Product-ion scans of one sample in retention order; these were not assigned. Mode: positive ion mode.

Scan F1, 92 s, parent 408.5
127.1 <73>, 144.5 <44>, 259.6 <45>, 284.0 <46>, 292.9 <49>, 309.7 <52>, 312.2 <82>, 320.9 <51>, 327.4 <49>, 349.9 <46>, 354.9 <72>, 359.3 <100>, 361.4 <49>, 388.9 <59>

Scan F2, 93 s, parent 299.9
173.0 <58>, 194.4 <73>, 212.0 <65>, 212.9 <94>, 214.9 <63>, 230.9 <94>, 234.9 <81>, 239.9 <64>, 242.9 <64>, 252.4 <65>, 268.9 <58>, 291.4 <60>, 297.9 <58>, 299.9 <100>

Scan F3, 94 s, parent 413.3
143.0 <46>, 231.2 <46>, 274.8 <51>, 293.8 <51>, 294.9 <49>, 316.8 <100>, 325.9 <49>, 329.9 <56>, 330.9 <47>, 344.4 <56>, 350.9 <57>, 368.9 <54>, 370.9 <97>, 372.9 <48>

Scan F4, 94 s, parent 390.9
134.9 <53>, 149.0 <76>, 212.9 <55>, 263.4 <54>, 273.0 <53>, 292.4 <52>, 292.9 <57>, 304.9 <67>, 310.9 <59>, 312.9 <85>, 329.9 <63>, 351.9 <57>, 368.9 <100>, 371.8 <54>

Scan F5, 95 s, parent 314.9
180.9 <54>, 217.9 <59>, 223.9 <58>, 240.9 <83>, 242.9 <57>, 243.4 <57>, 258.9 <59>, 263.9 <98>, 265.9 <70>, 276.9 <100>, 291.4 <54>, 292.9 <59>, 294.9 <59>, 296.9 <77>

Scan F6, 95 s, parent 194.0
109.0 <40>, 116.9 <100>, 118.9 <41>, 135.0 <47>, 141.0 <45>, 141.0 <40>, 151.4 <51>, 156.9 <44>, 157.0 <41>, 159.0 <50>, 169.0 <50>, 177.0 <54>, 182.9 <51>, 188.9 <47>

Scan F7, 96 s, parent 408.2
127.1 <66>, 130.0 <65>, 198.1 <96>, 252.9 <85>, 336.9 <90>, 341.2 <100>, 343.6 <86>, 350.9 <82>, 356.9 <66>, 359.3 <67>, 362.9 <75>, 368.9 <64>, 369.6 <74>, 387.0 <72>

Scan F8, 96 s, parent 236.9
155.9 <40>, 178.9 <44>, 184.9 <30>, 191.9 <33>, 199.0 <31>, 200.9 <100>, 201.0 <31>, 216.9 <46>, 217.9 <38>, 218.9 <40>, 219.9 <37>, 220.9 <31>, 235.0 <31>, 236.9 <63>

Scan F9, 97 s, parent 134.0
88.9 <34>, 98.0 <34>, 107.0 <40>, 107.5 <30>, 111.0 <33>, 116.0 <100>, 116.9 <56>, 117.0 <30>, 117.9 <41>, 118.9 <35>, 120.9 <29>, 125.0 <60>, 125.5 <38>, 134.0 <86>

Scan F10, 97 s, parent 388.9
101.9 <64>, 149.0 <96>, 274.9 <76>, 288.9 <68>, 289.2 <66>, 290.9 <100>, 291.9 <64>, 310.9 <73>, 312.9 <98>, 328.9 <68>, 334.9 <71>, 335.2 <62>, 345.2 <79>, 370.9 <73>

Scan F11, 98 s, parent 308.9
182.0 <61>, 194.9 <59>, 201.0 <65>, 207.4 <59>, 219.9 <62>, 220.9 <62>, 224.9 <76>, 233.1 <69>, 236.4 <57>, 237.9 <100>, 241.9 <63>, 252.9 <57>, 262.4 <61>, 299.9 <59>

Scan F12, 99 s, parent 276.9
116.9 <48>, 134.9 <100>, 153.0 <63>, 158.9 <35>, 180.0 <31>, 198.9 <35>, 200.9 <33>, 213.9 <52>, 221.4 <34>, 230.9 <32>, 236.9 <35>, 239.9 <32>, 240.4 <32>, 242.4 <33>

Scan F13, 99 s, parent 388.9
149.0 <100>, 169.1 <54>, 221.5 <44>, 270.4 <47>, 276.9 <49>, 282.5 <55>, 299.9 <45>, 315.6 <54>, 316.9 <46>, 320.9 <42>, 324.4 <42>, 341.9 <42>, 359.9 <71>, 369.9 <46>

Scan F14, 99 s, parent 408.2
282.9 <100>, 290.9 <50>, 292.6 <51>, 301.4 <49>, 310.5 <47>, 310.8 <48>, 312.2 <48>, 325.5 <53>, 326.9 <45>, 328.2 <49>, 329.3 <47>, 329.9 <46>, 333.7 <52>, 342.4 <47>

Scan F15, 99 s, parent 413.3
246.4 <25>, 274.9 <36>, 292.9 <35>, 301.2 <28>, 302.9 <25>, 325.3 <28>, 331.2 <26>, 332.9 <26>, 334.9 <55>, 352.9 <100>, 370.9 <35>, 382.4 <27>, 382.9 <32>, 392.8 <30>

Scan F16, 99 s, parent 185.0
89.0 <73>, 98.0 <68>, 99.0 <37>, 107.0 <27>, 116.0 <25>, 118.0 <26>, 125.0 <100>, 134.0 <43>, 134.5 <39>, 143.0 <52>, 153.0 <38>, 164.5 <25>, 175.0 <34>, 176.0 <26>

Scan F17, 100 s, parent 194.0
103.1 <29>, 106.0 <26>, 116.9 <100>, 118.9 <26>, 133.0 <35>, 134.9 <43>, 137.0 <30>, 138.9 <27>, 140.0 <27>, 141.0 <38>, 153.0 <31>, 159.0 <42>, 163.5 <30>, 172.4 <30>

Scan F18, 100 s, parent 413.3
292.9 <43>, 295.4 <48>, 310.5 <48>, 316.9 <73>, 327.9 <40>, 328.4 <41>, 334.8 <45>, 334.9 <64>, 336.9 <40>, 338.9 <57>, 344.4 <44>, 352.9 <55>, 353.8 <43>, 370.9 <100>

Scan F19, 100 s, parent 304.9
157.1 <47>, 192.9 <47>, 208.4 <49>, 211.4 <64>, 212.9 <62>, 227.9 <68>, 228.1 <53>, 241.4 <47>, 245.9 <96>, 251.9 <47>, 263.9 <100>, 264.2 <51>, 286.9 <53>, 298.5 <48>

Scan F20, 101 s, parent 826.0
301.2 <27>, 329.0 <30>, 414.3 <32>, 506.4 <41>, 582.6 <35>, 587.1 <36>, 612.0 <28>, 617.5 <43>, 637.7 <33>, 658.0 <37>, 671.7 <28>, 716.1 <31>, 826.0 <100>, 826.2 <25>

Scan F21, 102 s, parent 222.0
98.0 <27>, 116.9 <32>, 118.9 <24>, 133.0 <33>, 134.9 <100>, 135.9 <23>, 142.0 <23>, 144.2 <23>, 147.0 <25>, 153.0 <76>, 159.0 <32>, 164.0 <27>, 199.9 <29>, 208.9 <23>

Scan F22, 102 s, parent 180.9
101.0 <31>, 104.0 <35>, 112.9 <31>, 116.0 <32>, 116.9 <32>, 123.0 <100>, 131.0 <37>, 134.9 <70>, 135.9 <69>, 153.0 <35>, 154.9 <34>, 159.0 <47>, 173.9 <40>, 175.0 <38>

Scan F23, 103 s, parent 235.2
137.0 <31>, 150.9 <32>, 164.9 <33>, 176.9 <43>, 184.0 <33>, 184.9 <32>, 186.4 <31>, 198.9 <38>, 200.9 <70>, 201.9 <34>, 216.9 <53>, 218.9 <100>, 232.5 <35>, 234.9 <54>

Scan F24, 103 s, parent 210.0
98.0 <30>, 107.0 <24>, 116.0 <32>, 116.5 <21>, 123.0 <29>, 125.0 <51>, 132.9 <13>, 134.0 <100>, 136.9 <12>, 143.0 <24>, 144.0 <13>, 159.0 <46>, 165.5 <13>, 177.0 <17>

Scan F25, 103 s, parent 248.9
142.0 <62>, 155.0 <60>, 155.9 <60>, 165.0 <63>, 177.9 <100>, 181.4 <53>, 192.9 <52>, 195.0 <52>, 200.9 <55>, 201.4 <53>, 202.0 <57>, 212.9 <67>, 231.9 <58>, 234.0 <54>

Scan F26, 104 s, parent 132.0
116.9 <100>, 120.9 <78>

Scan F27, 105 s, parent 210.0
89.0 <67>, 107.0 <81>, 116.9 <57>, 121.0 <37>, 123.0 <59>, 125.0 <100>, 134.0 <98>, 134.9 <73>, 136.9 <32>, 141.0 <49>, 159.0 <63>, 169.0 <31>, 173.0 <53>, 177.0 <36>

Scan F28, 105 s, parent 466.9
202.2 <56>, 286.4 <49>, 292.9 <62>, 310.9 <50>, 334.9 <55>, 335.9 <64>, 341.2 <48>, 350.9 <54>, 352.9 <70>, 370.9 <100>, 372.8 <50>, 381.7 <48>, 388.7 <67>, 429.7 <48>

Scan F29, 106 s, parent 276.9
116.9 <35>, 118.9 <55>, 134.9 <100>, 171.0 <31>, 173.0 <31>, 178.9 <29>, 179.4 <30>, 182.9 <33>, 186.4 <33>, 212.9 <35>, 224.4 <32>, 224.9 <31>, 229.9 <32>, 248.9 <41>

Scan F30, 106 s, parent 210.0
89.0 <55>, 107.0 <45>, 123.0 <64>, 125.0 <41>, 134.0 <100>, 139.0 <27>, 141.0 <29>, 143.0 <33>, 151.0 <33>, 157.0 <30>, 159.0 <28>, 177.0 <32>, 194.9 <29>, 196.9 <31>

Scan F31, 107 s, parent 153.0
111.0 <9>, 115.1 <9>, 116.9 <100>, 117.9 <14>, 121.1 <9>, 125.6 <4>, 127.0 <20>, 134.0 <19>, 134.9 <62>, 135.9 <13>, 136.1 <14>, 136.9 <18>, 153.0 <58>

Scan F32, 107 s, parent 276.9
134.9 <100>, 151.1 <30>, 153.0 <89>, 169.4 <30>, 176.9 <38>, 180.9 <27>, 182.5 <28>, 190.9 <27>, 192.9 <31>, 206.9 <35>, 218.9 <42>, 230.9 <63>, 230.9 <29>, 256.9 <28>

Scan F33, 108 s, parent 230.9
98.0 <71>, 130.0 <54>, 131.0 <57>, 133.0 <43>, 144.0 <45>, 161.6 <45>, 165.4 <49>, 165.9 <49>, 178.9 <46>, 191.9 <43>, 194.9 <100>, 200.9 <69>, 201.5 <47>, 212.9 <43>

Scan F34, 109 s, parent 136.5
98.0 <30>, 107.0 <36>, 107.5 <23>, 116.0 <49>, 116.9 <80>, 117.0 <28>, 120.0 <25>, 125.0 <22>, 126.0 <23>, 133.4 <23>, 134.0 <100>, 134.5 <23>, 134.9 <87>, 135.0 <28>

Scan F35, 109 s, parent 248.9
143.0 <55>, 155.9 <45>, 161.9 <51>, 173.9 <46>, 174.0 <55>, 180.9 <48>, 190.0 <46>, 191.9 <55>, 194.4 <45>, 194.9 <100>, 201.9 <50>, 213.0 <45>, 214.4 <46>, 242.4 <44>

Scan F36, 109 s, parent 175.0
112.5 <25>, 116.0 <36>, 116.9 <33>, 122.9 <47>, 125.0 <39>, 126.0 <23>, 134.0 <60>, 139.0 <100>, 141.0 <72>, 151.0 <28>, 157.0 <83>, 158.0 <38>, 159.0 <93>, 175.0 <94>

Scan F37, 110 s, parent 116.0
98.0 <86>, 107.0 <100>

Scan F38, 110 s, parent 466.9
187.0 <39>, 323.1 <36>, 327.9 <34>, 329.9 <43>, 331.9 <46>, 334.9 <80>, 352.9 <41>, 353.8 <34>, 357.9 <34>, 359.8 <36>, 367.9 <53>, 370.9 <100>, 388.9 <35>, 398.7 <38>

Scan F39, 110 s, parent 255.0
108.0 <45>, 150.9 <47>, 158.9 <48>, 164.9 <43>, 198.9 <85>, 200.9 <40>, 201.9 <52>, 213.9 <39>, 216.9 <77>, 218.9 <73>, 219.9 <44>, 236.9 <58>, 252.9 <58>, 255.0 <100>

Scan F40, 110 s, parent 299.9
125.0 <64>, 205.9 <57>, 209.9 <68>, 217.0 <55>, 235.0 <59>, 243.9 <66>, 246.9 <64>, 250.9 <65>, 261.4 <81>, 267.9 <72>, 269.9 <100>, 280.0 <56>, 281.9 <58>, 290.9 <62>

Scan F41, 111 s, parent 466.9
320.9 <25>, 325.8 <27>, 327.9 <29>, 351.8 <34>, 352.9 <58>, 354.9 <49>, 362.5 <30>, 370.9 <83>, 379.5 <25>, 383.4 <31>, 388.9 <31>, 388.9 <100>, 429.8 <35>, 436.2 <27>

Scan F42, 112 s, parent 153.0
89.0 <25>, 103.0 <19>, 103.1 <15>, 108.1 <23>, 116.9 <100>, 120.9 <12>, 125.0 <17>, 134.9 <69>, 135.1 <19>, 136.1 <12>, 138.9 <14>, 147.0 <15>, 151.1 <13>, 153.0 <36>

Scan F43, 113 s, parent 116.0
98.0 <89>, 107.0 <100>, 111.0 <100>

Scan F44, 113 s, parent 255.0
120.0 <29>, 164.9 <69>, 165.9 <47>, 176.9 <32>, 198.9 <56>, 207.9 <29>, 214.4 <36>, 216.9 <41>, 231.9 <32>, 234.9 <100>, 239.9 <30>, 242.9 <30>, 253.0 <48>, 255.0 <51>

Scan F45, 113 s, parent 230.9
98.0 <100>, 101.0 <47>, 116.9 <43>, 125.0 <39>, 134.9 <44>, 165.4 <39>, 173.9 <40>, 178.9 <45>, 201.0 <74>, 201.9 <39>, 205.0 <49>, 208.9 <50>, 212.9 <73>, 221.9 <57>

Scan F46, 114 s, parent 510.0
339.5 <44>, 362.2 <51>, 362.9 <42>, 387.9 <44>, 388.9 <100>, 393.5 <44>, 396.8 <47>, 399.8 <42>, 400.9 <42>, 406.2 <50>, 409.9 <48>, 418.8 <42>, 447.8 <41>, 450.8 <41>

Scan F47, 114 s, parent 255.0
158.9 <38>, 183.9 <40>, 185.9 <32>, 188.9 <40>, 194.9 <37>, 198.9 <38>, 200.9 <46>, 216.9 <36>, 218.9 <40>, 234.9 <51>, 235.0 <71>, 236.9 <100>, 239.9 <55>, 253.0 <37>

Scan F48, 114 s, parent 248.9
144.0 <56>, 162.9 <100>, 173.0 <47>, 177.0 <41>, 181.0 <47>, 182.9 <55>, 198.1 <41>, 200.9 <45>, 209.9 <40>, 213.9 <52>, 214.9 <40>, 230.9 <50>, 238.9 <43>, 248.9 <59>

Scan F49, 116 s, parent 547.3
111.1 <51>, 213.1 <52>, 242.4 <69>, 256.9 <52>, 324.9 <52>, 329.2 <100>, 338.9 <52>, 352.9 <50>, 375.8 <55>, 384.5 <73>, 384.8 <58>, 404.8 <51>, 446.9 <52>, 457.5 <56>

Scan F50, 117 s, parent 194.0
115.9 <45>, 116.9 <78>, 125.0 <37>, 134.9 <100>, 135.9 <48>, 136.9 <47>, 138.9 <46>, 140.9 <36>, 141.0 <37>, 151.0 <46>, 157.0 <45>, 164.0 <48>, 177.0 <50>, 186.9 <41>

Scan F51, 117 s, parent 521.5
135.0 <57>, 329.4 <53>, 369.9 <54>, 386.5 <100>, 403.9 <60>, 408.8 <57>, 409.1 <56>, 425.0 <59>, 433.5 <59>, 440.0 <57>, 451.5 <70>, 456.8 <60>, 498.5 <53>, 507.5 <59>

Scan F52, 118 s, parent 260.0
116.0 <67>, 134.0 <76>, 134.5 <73>, 143.0 <100>, 155.0 <44>, 173.5 <76>, 190.0 <50>, 194.9 <73>, 198.9 <65>, 200.9 <45>, 200.9 <80>, 235.0 <94>, 236.9 <68>, 255.0 <56>

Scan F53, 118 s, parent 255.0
158.9 <71>, 173.0 <78>, 183.0 <50>, 198.9 <81>, 199.9 <84>, 200.9 <78>, 218.9 <69>, 224.9 <62>, 235.0 <100>, 235.9 <81>, 236.9 <80>, 239.9 <98>, 240.9 <56>, 255.0 <71>

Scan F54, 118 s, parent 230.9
107.0 <53>, 124.9 <58>, 146.9 <96>, 154.9 <47>, 155.9 <60>, 159.9 <47>, 171.0 <53>, 178.9 <91>, 183.9 <49>, 185.9 <47>, 191.9 <100>, 197.9 <56>, 205.9 <48>, 209.9 <59>

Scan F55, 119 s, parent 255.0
101.0 <40>, 183.9 <39>, 187.4 <42>, 192.4 <42>, 198.9 <55>, 200.9 <98>, 216.9 <78>, 218.9 <89>, 234.9 <80>, 235.9 <55>, 236.9 <100>, 239.9 <41>, 240.1 <45>, 252.9 <74>

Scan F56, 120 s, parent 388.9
149.0 <100>, 242.9 <49>, 263.9 <50>, 299.9 <53>, 301.4 <47>, 305.7 <48>, 308.9 <48>, 330.4 <48>, 330.9 <56>, 339.5 <47>, 346.9 <50>, 349.9 <64>, 359.4 <47>, 388.9 <55>

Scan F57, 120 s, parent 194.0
101.0 <39>, 105.0 <41>, 109.1 <48>, 116.0 <43>, 116.9 <100>, 134.9 <44>, 135.9 <39>, 137.0 <52>, 140.9 <43>, 142.0 <48>, 153.0 <80>, 163.0 <46>, 171.0 <45>, 177.9 <39>

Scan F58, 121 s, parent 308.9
153.0 <49>, 192.9 <46>, 201.1 <58>, 214.9 <60>, 242.4 <47>, 254.9 <49>, 259.6 <48>, 260.9 <100>, 265.9 <50>, 281.9 <49>, 286.9 <64>, 287.9 <49>, 288.9 <56>, 299.9 <50>

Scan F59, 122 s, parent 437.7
271.9 <85>, 276.9 <99>, 294.2 <84>, 300.9 <87>, 311.3 <89>, 314.2 <87>, 331.4 <88>, 338.4 <95>, 341.9 <88>, 342.1 <85>, 345.9 <93>, 346.9 <91>, 388.5 <100>, 416.2 <93>

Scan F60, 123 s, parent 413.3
245.1 <37>, 274.9 <71>, 284.9 <38>, 306.9 <39>, 310.9 <35>, 314.9 <56>, 316.9 <54>, 319.9 <38>, 335.9 <40>, 350.9 <100>, 352.9 <38>, 354.9 <34>, 358.9 <36>, 370.9 <40>

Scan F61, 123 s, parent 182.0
89.0 <95>, 98.0 <87>, 100.9 <59>, 102.0 <50>, 107.0 <49>, 116.9 <100>, 123.0 <61>, 124.1 <75>, 125.0 <69>, 133.9 <60>, 134.0 <92>, 134.9 <74>, 141.0 <81>, 143.0 <84>

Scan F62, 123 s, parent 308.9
181.4 <62>, 181.9 <58>, 189.6 <57>, 204.4 <75>, 211.9 <66>, 231.4 <65>, 234.4 <65>, 239.9 <61>, 240.9 <62>, 240.9 <71>, 259.9 <64>, 286.9 <59>, 290.9 <100>, 308.9 <68>

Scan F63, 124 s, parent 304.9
202.5 <50>, 207.4 <48>, 212.9 <50>, 215.9 <46>, 225.4 <55>, 230.9 <45>, 234.9 <50>, 243.9 <58>, 245.9 <100>, 263.9 <72>, 269.9 <68>, 279.9 <50>, 283.9 <46>, 287.2 <52>

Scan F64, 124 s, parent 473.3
200.1 <51>, 202.1 <33>, 309.4 <42>, 310.5 <34>, 318.9 <39>, 335.9 <38>, 368.9 <34>, 378.6 <41>, 384.9 <33>, 385.2 <36>, 389.9 <39>, 434.8 <33>, 464.2 <34>, 473.3 <100>

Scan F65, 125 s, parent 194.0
101.0 <55>, 116.0 <69>, 127.0 <58>, 127.9 <59>, 134.9 <61>, 139.0 <54>, 153.0 <61>, 153.5 <58>, 154.0 <53>, 159.0 <89>, 162.9 <49>, 171.0 <100>, 176.9 <51>, 177.0 <49>

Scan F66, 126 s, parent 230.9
141.0 <58>, 146.9 <100>, 146.9 <45>, 147.1 <38>, 150.9 <63>, 178.9 <40>, 180.0 <34>, 181.9 <41>, 182.9 <84>, 183.4 <34>, 185.9 <35>, 189.0 <40>, 200.9 <49>, 215.0 <38>

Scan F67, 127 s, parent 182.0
98.0 <63>, 107.0 <33>, 116.0 <32>, 116.9 <100>, 123.0 <39>, 125.0 <38>, 126.0 <32>, 134.0 <62>, 134.5 <35>, 134.9 <73>, 147.0 <32>, 153.0 <35>, 157.0 <31>, 171.0 <31>

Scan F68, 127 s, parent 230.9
134.5 <57>, 137.9 <56>, 143.0 <64>, 153.0 <56>, 163.9 <56>, 173.9 <57>, 183.4 <59>, 183.9 <57>, 187.9 <62>, 194.9 <66>, 199.4 <61>, 199.9 <61>, 200.9 <100>, 213.9 <65>

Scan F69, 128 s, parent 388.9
226.1 <51>, 260.9 <52>, 272.9 <67>, 274.0 <51>, 303.4 <50>, 311.9 <54>, 327.9 <57>, 332.9 <51>, 350.9 <51>, 352.9 <98>, 354.9 <100>, 359.9 <78>, 370.9 <60>, 371.7 <54>

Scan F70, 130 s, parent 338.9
265.9 <52>, 269.9 <58>, 272.9 <61>, 282.4 <54>, 288.1 <56>, 291.4 <62>, 292.9 <55>, 296.9 <77>, 302.9 <56>, 307.9 <100>, 308.9 <60>, 320.9 <53>, 331.2 <55>, 338.9 <79>

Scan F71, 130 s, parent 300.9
140.9 <89>, 158.9 <50>, 194.9 <86>, 210.9 <60>, 212.9 <100>, 222.9 <51>, 224.9 <57>, 231.9 <50>, 233.9 <54>, 260.9 <61>, 261.4 <54>, 262.9 <78>, 267.9 <57>, 269.9 <56>

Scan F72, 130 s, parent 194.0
98.0 <38>, 99.0 <36>, 101.0 <31>, 116.9 <51>, 118.9 <61>, 134.9 <100>, 135.0 <36>, 157.0 <29>, 164.0 <30>, 166.4 <35>, 171.0 <36>, 172.0 <34>, 179.9 <37>, 186.9 <36>

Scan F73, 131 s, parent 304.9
176.4 <33>, 192.6 <32>, 194.9 <35>, 222.9 <34>, 224.9 <36>, 230.9 <56>, 231.4 <32>, 237.9 <32>, 238.4 <35>, 245.9 <43>, 261.4 <32>, 263.9 <100>, 264.9 <38>, 269.9 <38>

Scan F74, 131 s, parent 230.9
107.0 <30>, 119.0 <35>, 131.0 <38>, 131.1 <34>, 134.0 <37>, 141.0 <31>, 158.9 <36>, 164.9 <31>, 165.4 <38>, 177.9 <31>, 187.0 <34>, 191.9 <100>, 200.9 <35>, 212.9 <31>

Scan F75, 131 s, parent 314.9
114.1 <48>, 124.0 <47>, 153.9 <46>, 169.1 <53>, 217.4 <47>, 242.9 <56>, 255.9 <59>, 260.9 <59>, 261.9 <48>, 269.9 <47>, 276.9 <85>, 278.9 <65>, 279.9 <100>, 296.9 <62>

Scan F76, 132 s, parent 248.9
134.9 <49>, 165.0 <36>, 165.0 <36>, 173.0 <38>, 175.9 <41>, 179.0 <38>, 180.9 <37>, 183.0 <36>, 194.9 <38>, 195.3 <47>, 200.9 <52>, 210.9 <38>, 212.9 <100>, 214.9 <48>

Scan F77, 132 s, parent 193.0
98.0 <38>, 98.0 <41>, 108.0 <45>, 116.9 <100>, 134.0 <39>, 134.9 <63>, 145.0 <47>, 153.0 <31>, 154.9 <32>, 157.9 <38>, 159.0 <36>, 160.9 <30>, 167.1 <34>, 169.0 <34>

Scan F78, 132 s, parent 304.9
194.9 <47>, 210.9 <40>, 212.9 <55>, 221.9 <48>, 227.9 <69>, 230.9 <40>, 246.4 <50>, 261.9 <47>, 263.9 <100>, 264.9 <63>, 269.9 <54>, 277.1 <42>, 282.9 <41>, 300.9 <41>

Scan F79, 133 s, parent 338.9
254.4 <54>, 259.9 <57>, 260.9 <71>, 263.4 <52>, 270.4 <67>, 299.9 <71>, 300.4 <100>, 300.9 <53>, 301.9 <53>, 302.9 <95>, 303.9 <55>, 320.9 <84>, 331.2 <61>, 332.2 <84>

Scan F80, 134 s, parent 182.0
89.0 <41>, 98.0 <34>, 101.9 <34>, 116.0 <61>, 116.4 <39>, 116.9 <100>, 123.0 <48>, 125.0 <88>, 134.0 <69>, 134.9 <69>, 141.0 <48>, 159.0 <39>, 164.0 <38>, 175.0 <49>

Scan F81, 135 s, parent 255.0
106.0 <32>, 164.9 <55>, 167.9 <50>, 183.9 <86>, 196.5 <31>, 198.9 <67>, 200.9 <93>, 216.9 <46>, 218.9 <71>, 231.9 <61>, 234.9 <100>, 236.0 <33>, 236.9 <41>, 255.0 <55>

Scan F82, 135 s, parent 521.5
381.8 <70>, 391.8 <67>, 395.5 <65>, 401.8 <56>, 403.9 <69>, 414.7 <60>, 417.6 <61>, 420.8 <73>, 435.5 <73>, 445.1 <62>, 451.5 <100>, 462.0 <54>, 481.0 <59>, 507.5 <72>

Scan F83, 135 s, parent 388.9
179.1 <51>, 188.0 <43>, 256.9 <50>, 270.9 <100>, 273.9 <44>, 274.9 <55>, 276.9 <59>, 287.9 <44>, 297.9 <49>, 299.9 <60>, 312.9 <63>, 316.8 <75>, 324.9 <72>, 352.9 <66>

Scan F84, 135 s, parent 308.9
148.4 <59>, 171.0 <55>, 191.9 <52>, 207.4 <59>, 220.9 <59>, 229.9 <57>, 236.9 <53>, 240.0 <54>, 242.9 <54>, 245.9 <56>, 260.9 <56>, 261.4 <53>, 262.4 <53>, 290.9 <100>

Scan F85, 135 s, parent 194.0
116.9 <100>, 121.0 <35>, 122.9 <29>, 136.0 <39>, 153.0 <33>, 158.9 <35>, 161.0 <34>, 173.0 <29>, 175.0 <32>, 177.0 <51>, 178.9 <35>, 182.9 <30>, 184.0 <41>, 189.9 <34>

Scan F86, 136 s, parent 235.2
116.9 <74>, 127.6 <59>, 160.9 <58>, 164.9 <57>, 165.0 <58>, 177.0 <58>, 184.0 <62>, 200.9 <97>, 201.9 <100>, 201.9 <58>, 209.0 <69>, 230.9 <64>, 232.9 <61>, 234.9 <96>

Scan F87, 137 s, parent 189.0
101.0 <29>, 116.0 <30>, 116.9 <25>, 123.0 <100>, 123.0 <26>, 125.6 <19>, 134.9 <96>, 139.0 <36>, 141.0 <62>, 142.0 <32>, 152.9 <31>, 160.0 <38>, 168.9 <37>, 178.7 <13>

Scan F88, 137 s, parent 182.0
98.0 <100>, 107.0 <42>, 113.0 <34>, 116.0 <26>, 116.9 <34>, 124.0 <26>, 125.0 <85>, 134.0 <75>, 134.9 <34>, 141.0 <33>, 142.0 <26>, 143.0 <30>, 153.0 <26>, 177.0 <47>

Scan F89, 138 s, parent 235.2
143.0 <43>, 144.9 <49>, 153.0 <46>, 162.4 <45>, 183.9 <64>, 191.9 <49>, 194.0 <84>, 198.9 <64>, 200.0 <44>, 200.9 <71>, 201.9 <43>, 216.9 <61>, 218.9 <100>, 231.9 <51>

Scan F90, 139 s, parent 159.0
89.5 <36>, 90.0 <35>, 107.5 <61>, 116.0 <50>, 116.9 <48>, 119.0 <35>, 120.9 <38>, 125.0 <40>, 126.0 <54>, 134.5 <45>, 134.9 <100>, 141.0 <68>, 143.0 <36>, 153.0 <96>

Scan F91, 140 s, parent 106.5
98.0 <100>

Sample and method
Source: Homo sapiens
Instrument: maXis
Preparation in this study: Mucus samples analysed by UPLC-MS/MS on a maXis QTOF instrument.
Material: lung mucus (sputum)
Title: CF sinusitis samples
Keywords: cystic fibrosis, sinusitis, sputum
